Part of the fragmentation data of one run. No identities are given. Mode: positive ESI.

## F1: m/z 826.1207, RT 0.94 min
M/Z & norm. int. \\
188.070 & 347 \\
189.074 & 34 \\
205.096 & 129 \\
206.099 & 33 \\
622.029 & 999 \\
623.031 & 136 \\

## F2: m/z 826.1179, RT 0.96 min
M/Z & norm. int. \\
188.070 & 343 \\
189.073 & 49 \\
205.097 & 130 \\
622.029 & 999 \\
623.034 & 136 \\

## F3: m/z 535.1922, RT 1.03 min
M/Z & norm. int. \\
146.060 & 141 \\
159.091 & 31 \\
188.070 & 999 \\
189.074 & 148 \\
205.098 & 154 \\
206.099 & 41 \\
249.061 & 45 \\
334.093 & 38 \\
353.083 & 66 \\

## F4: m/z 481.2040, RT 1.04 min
M/Z & norm. int. \\
188.070 & 231 \\
249.066 & 55 \\
277.129 & 670 \\
278.134 & 172 \\
281.136 & 59 \\
284.113 & 175 \\
302.127 & 149 \\
319.151 & 999 \\
320.154 & 158 \\
481.207 & 57 \\

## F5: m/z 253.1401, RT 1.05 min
M/Z & norm. int. \\
97.067 & 66 \\
105.068 & 56 \\
107.087 & 55 \\
123.079 & 64 \\
151.039 & 999 \\
152.041 & 101 \\
195.063 & 312 \\
251.124 & 61 \\
253.144 & 88 \\

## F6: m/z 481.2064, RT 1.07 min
M/Z & norm. int. \\
132.078 & 46 \\
188.071 & 79 \\
237.109 & 68 \\
259.126 & 56 \\
277.129 & 659 \\
278.130 & 84 \\
284.116 & 100 \\
295.146 & 57 \\
302.126 & 85 \\
303.120 & 57 \\
319.149 & 999 \\
320.154 & 175 \\
353.083 & 48 \\
481.204 & 114 \\

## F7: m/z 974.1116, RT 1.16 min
M/Z & norm. int. \\
185.042 & 105 \\
353.086 & 999 \\
354.085 & 168 \\

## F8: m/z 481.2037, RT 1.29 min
M/Z & norm. int. \\
233.142 & 46 \\
259.118 & 97 \\
260.123 & 63 \\
277.130 & 999 \\
278.133 & 129 \\
279.130 & 47 \\
284.115 & 191 \\
302.126 & 264 \\
303.129 & 51 \\
319.150 & 959 \\
320.153 & 186 \\
481.206 & 112 \\

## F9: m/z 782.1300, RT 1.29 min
M/Z & norm. int. \\
144.080 & 999 \\
145.085 & 165 \\
157.084 & 30 \\
159.061 & 77 \\
161.107 & 249 \\
285.098 & 35 \\
622.027 & 279 \\

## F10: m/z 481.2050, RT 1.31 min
M/Z & norm. int. \\
233.136 & 33 \\
259.119 & 82 \\
277.130 & 813 \\
278.132 & 152 \\
284.115 & 103 \\
302.124 & 234 \\
303.128 & 35 \\
319.151 & 999 \\
320.153 & 225 \\
481.205 & 127 \\

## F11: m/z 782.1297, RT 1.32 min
M/Z & norm. int. \\
144.080 & 999 \\
145.084 & 74 \\
159.061 & 41 \\
161.106 & 114 \\
622.030 & 221 \\
623.038 & 43 \\

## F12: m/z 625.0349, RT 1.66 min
M/Z & norm. int. \\
477.989 & 44 \\
540.006 & 123 \\
558.017 & 37 \\
622.029 & 999 \\
623.032 & 186 \\

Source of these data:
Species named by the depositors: Homo sapiens
Acquired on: maXis
Study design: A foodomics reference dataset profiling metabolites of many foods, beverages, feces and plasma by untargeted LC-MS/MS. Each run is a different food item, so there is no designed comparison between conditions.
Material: chili.pepper
Method: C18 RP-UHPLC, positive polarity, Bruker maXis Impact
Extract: ethanol
Dataset: CIAO C18-LC-MS/MS Positive Polarity
Keywords: fecal, plasma, food
